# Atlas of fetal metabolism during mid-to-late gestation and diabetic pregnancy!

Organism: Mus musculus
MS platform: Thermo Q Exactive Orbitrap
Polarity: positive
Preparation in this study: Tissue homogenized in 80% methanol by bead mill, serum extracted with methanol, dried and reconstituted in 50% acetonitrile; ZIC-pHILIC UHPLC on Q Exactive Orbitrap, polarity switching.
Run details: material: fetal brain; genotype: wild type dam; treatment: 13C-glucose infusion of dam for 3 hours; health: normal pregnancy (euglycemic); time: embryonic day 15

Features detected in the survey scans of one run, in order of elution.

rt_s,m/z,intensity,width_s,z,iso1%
351,155.0422,5.3e4,29,-,-
351,381.1783,3.0e4,25,-,-
351,416.0261,2.8e4,32,-,-
351,331.1703,2.6e4,10,-,-
351,71.0731,2.3e4,19,-,-
351,283.2814,2.1e4,44,-,-
354,250.0500,2.0e5,44,-,-
354,117.0595,1.9e5,22,-,-
354,231.1696,1.3e5,19,-,-
354,160.0340,7.4e4,28,-,-
354,211.1046,5.0e4,19,-,-
354,212.1080,3.7e4,53,-,-
354,224.0580,3.6e4,22,-,-
354,119.1148,3.1e4,16,-,-
354,170.0672,2.6e4,22,-,-
354,231.0952,2.5e4,16,-,-
354,190.0493,2.4e4,66,-,-
357,272.0788,1.3e5,28,-,-
357,254.1227,1.0e5,25,-,-
357,147.0436,9.9e4,19,-,-
357,253.1150,7.3e4,19,-,-
357,235.1466,7.2e4,19,-,-
357,154.0261,6.8e4,25,-,-
357,144.0652,6.4e4,44,-,-
357,387.1412,5.9e4,19,-,-
357,372.0820,5.5e4,16,-,-
357,279.1000,4.7e4,22,-,-
357,220.0364,3.3e4,16,-,-
361,198.0884,1.9e5,19,-,-
361,229.1539,1.7e5,28,-,-
361,350.1003,1.7e5,19,-,-
361,354.2008,1.4e5,35,1,33
361,286.1749,1.3e5,28,1,20
361,117.0698,1.2e5,22,-,-
361,117.0691,9.4e4,25,-,-
361,157.0968,8.9e4,35,-,-
361,371.1115,8.4e4,19,-,-
361,204.0625,8.2e4,16,-,-
361,284.0975,6.6e4,28,-,-
361,123.0440,6.5e4,22,-,-
361,297.1434,6.3e4,19,-,-
361,119.0489,6.0e4,19,-,-
361,152.0703,5.3e4,22,-,-
361,498.2786,5.3e4,28,-,-
361,352.1063,3.8e4,13,-,-
361,237.1953,3.4e4,95,-,-
361,209.0681,2.5e4,44,-,-
361,245.1057,2.3e4,35,-,-
364,219.1331,1.0e5,38,-,-
364,330.1676,5.3e4,48,-,-
364,261.1435,4.1e4,19,-,-
364,180.0683,3.7e4,13,-,-
367,188.0346,1.2e5,19,-,-
370,226.0442,9.0e4,25,-,-
370,123.0403,6.9e4,111,-,-
370,364.1154,4.7e4,22,-,-
370,116.1431,3.7e4,16,-,-
370,116.0432,3.3e4,13,-,-
370,97.9915,2.2e4,110,-,-
373,130.1588,1.7e5,29,-,-
373,213.0630,1.0e5,19,-,-
373,162.0691,7.0e4,22,-,-
373,162.1571,6.5e4,25,-,-
373,247.1281,6.4e4,25,-,-
373,369.2115,5.7e4,32,-,-
373,111.0554,4.1e4,249,-,-
373,393.1673,3.7e4,38,-,-
373,162.1535,3.4e4,25,-,-
373,207.1235,3.1e4,85,-,-
373,329.0038,2.5e4,139,-,-
376,161.1299,1.3e5,22,-,-
376,163.0916,9.9e4,12,-,-
376,176.1043,6.4e4,19,-,-
376,102.0915,6.3e4,32,-,-
376,407.1092,5.5e4,19,-,-
376,175.0574,4.9e4,25,-,-
376,154.0439,4.3e4,165,-,-
376,135.1013,4.2e4,48,-,-
376,85.0270,2.4e4,16,-,-
379,160.1083,1.5e5,19,-,-
379,596.2147,1.5e5,26,1,35
379,160.1418,1.0e5,19,-,-
379,160.1193,8.0e4,16,-,-
379,171.1084,3.7e4,38,-,-
382,162.0966,1.8e5,19,-,-
382,116.1050,1.7e5,19,-,-
382,269.0387,1.5e5,23,-,-
382,183.0428,1.0e5,29,-,-
382,160.1244,8.4e4,29,-,-
382,160.1609,7.8e4,22,-,-
382,146.1647,6.4e4,54,-,-
382,230.0416,6.0e4,19,-,-
382,176.0912,5.5e4,67,-,-
382,181.0076,3.8e4,13,-,-
382,386.1943,3.7e4,25,-,-
382,166.1070,3.6e4,101,-,-
382,158.0810,3.3e4,44,-,-
386,162.1418,1.6e5,29,-,-
386,180.0862,1.4e5,22,-,-
386,262.1279,8.5e4,16,-,-
386,139.0175,5.4e4,123,-,-
386,279.1175,4.8e4,23,-,-
386,228.1071,4.7e4,44,-,-
386,291.0205,4.5e4,16,-,-
386,112.0757,4.1e4,26,-,-
386,178.1069,3.9e4,16,-,-
386,254.0685,3.8e4,23,-,-
386,150.0756,3.5e4,26,-,-
386,275.1340,3.1e4,19,-,-
386,235.1170,3.1e4,38,-,-
389,413.0961,6.5e4,16,-,-
389,212.0514,3.4e4,23,-,-
389,276.1547,2.9e4,13,-,-
389,104.0995,2.7e4,26,-,-
389,246.1329,2.6e4,29,-,-
392,192.0497,1.9e5,29,-,-
392,203.0521,1.3e5,19,1,19
392,225.0710,1.3e5,32,-,-
392,344.0878,1.2e5,26,-,-
392,202.0706,1.2e5,26,-,-
392,210.0603,7.1e4,19,-,-
392,102.0551,6.7e4,13,-,-
392,342.2010,6.3e4,22,-,-
392,330.1284,5.3e4,23,-,-
392,190.0817,4.8e4,19,-,-
392,156.1018,4.6e4,19,-,-
392,198.0967,4.5e4,16,-,-
392,104.0820,2.9e4,29,-,-
392,208.0447,2.9e4,19,-,-
396,440.2043,9.3e4,51,1,19
396,332.0741,7.9e4,22,-,-
396,248.1119,6.1e4,19,-,-
396,349.1387,3.5e4,13,-,-
396,351.1570,3.1e4,13,-,-
396,209.0764,3.0e4,32,-,-
396,100.0759,2.3e4,41,-,-
396,129.0657,1.9e4,25,-,-
396,401.2459,1.8e4,32,-,-
396,349.2918,1.8e4,22,-,-
399,120.0776,1.2e5,25,-,-
399,350.1004,5.9e4,22,-,-
399,200.1124,3.8e4,19,-,-
399,382.1989,3.3e4,35,-,-
399,204.0772,3.1e4,29,-,-
399,190.1182,2.7e4,29,-,-
399,360.1388,2.6e4,19,-,-
399,487.2113,2.6e4,19,-,-
399,104.0987,2.5e4,32,-,-
399,220.0633,2.5e4,16,-,-
399,274.1752,2.3e4,16,-,-
399,574.0922,2.3e4,16,-,-
399,199.1687,1.8e4,25,-,-
399,195.1218,1.8e4,25,-,-
402,212.0594,2.1e5,16,-,-
402,212.0115,2.0e5,9,-,-
402,212.0839,1.9e5,38,-,-
402,164.0289,1.4e5,19,-,-
402,244.0478,8.4e4,19,-,-
402,252.1069,5.1e4,22,1,28
402,219.0970,5.0e4,32,-,-
402,372.0825,4.7e4,19,-,-
402,266.0294,4.2e4,16,-,-
402,209.0682,3.7e4,25,-,-
402,277.0884,3.6e4,22,-,-
402,155.0423,3.5e4,16,-,-
402,104.0593,3.3e4,41,-,-
402,228.1224,3.3e4,41,-,-
402,345.1676,3.3e4,19,-,-
402,327.0071,2.9e4,44,-,-
402,288.1373,2.9e4,19,-,-
402,375.1156,2.5e4,16,-,-
402,255.1171,2.3e4,16,-,-
402,193.1330,2.2e4,32,-,-
402,233.1489,2.1e4,16,-,-
402,283.1209,2.1e4,19,-,-
402,429.1574,2.1e4,13,-,-
402,118.0523,1.7e4,19,-,-
405,406.1306,2.0e5,22,1,18
405,212.0860,1.9e5,35,-,-
405,133.0604,1.2e5,22,-,-
405,211.0879,1.1e5,22,-,-
405,176.1277,1.1e5,25,-,-
405,384.1485,9.5e4,29,-,-
405,193.0943,9.5e4,25,-,-
405,120.0579,9.2e4,25,-,-
405,314.0835,9.1e4,19,-,-
405,204.0973,7.4e4,28,-,-
405,292.1017,6.2e4,22,-,-
405,120.0458,5.7e4,19,-,-
405,363.1056,5.1e4,13,-,-
405,411.1595,5.1e4,16,-,-
405,212.0778,4.4e4,22,-,-
405,260.1710,3.7e4,22,-,-
405,304.0993,3.5e4,16,-,-
405,323.9972,3.5e4,13,-,-
405,208.0778,3.0e4,16,-,-
405,123.0551,2.9e4,41,-,-
405,286.1057,2.8e4,13,-,-
405,387.0180,2.8e4,13,-,-
405,469.1579,2.4e4,16,-,-
